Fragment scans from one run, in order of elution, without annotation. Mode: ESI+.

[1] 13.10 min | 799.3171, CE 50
    84.0805 = 56
    91.6478 = 30
    110.0712 = 100

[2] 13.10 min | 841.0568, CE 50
    403.6028 = 91
    482.0938 = 100
    538.2827 = 90
    641.7082 = 80

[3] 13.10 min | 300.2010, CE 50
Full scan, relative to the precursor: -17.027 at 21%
    59.9375 = 99
    146.1767 = 99
    257.5851 = 100

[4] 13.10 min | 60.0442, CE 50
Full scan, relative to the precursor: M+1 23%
    42.0338 = 3
    43.0178 = 37
    60.0443 = 100

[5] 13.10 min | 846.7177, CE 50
    94.4827 = 32
    110.0713 = 100
    119.8045 = 34
    156.8314 = 26
    181.1076 = 29
    228.4296 = 37
    283.5544 = 28
    407.5370 = 33

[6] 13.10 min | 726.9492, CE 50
    91.7187 = 90
    158.7924 = 80
    228.4232 = 87
    307.0475 = 100

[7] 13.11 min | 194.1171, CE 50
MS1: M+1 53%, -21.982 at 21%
    58.0651 = 25
    107.0496 = 25
    135.0439 = 100
    194.1172 = 59

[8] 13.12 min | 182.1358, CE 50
    57.3826 = 48
    70.4018 = 49
    74.0788 = 70
    94.5435 = 46
    99.8257 = 63
    106.2669 = 50
    113.7691 = 51
    138.3621 = 44
    139.1229 = 100

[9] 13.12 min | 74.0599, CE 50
    46.0650 = 100
    74.0599 = 5

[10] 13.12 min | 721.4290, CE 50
    81.9399 = 61
    86.0966 = 80
    110.0715 = 100
    348.7249 = 71
    715.2013 = 70

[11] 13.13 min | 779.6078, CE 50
    84.0445 = 41
    84.0808 = 100
    86.0967 = 44
    438.0256 = 41
    444.4178 = 37
    666.8374 = 36

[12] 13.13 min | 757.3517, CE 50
    84.0808 = 93
    86.0965 = 60
    110.0714 = 100
    115.8991 = 34
    287.7068 = 37
    647.5052 = 37

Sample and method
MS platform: Thermo Orbitrap Exploris 240
Run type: pooled QC
Sample: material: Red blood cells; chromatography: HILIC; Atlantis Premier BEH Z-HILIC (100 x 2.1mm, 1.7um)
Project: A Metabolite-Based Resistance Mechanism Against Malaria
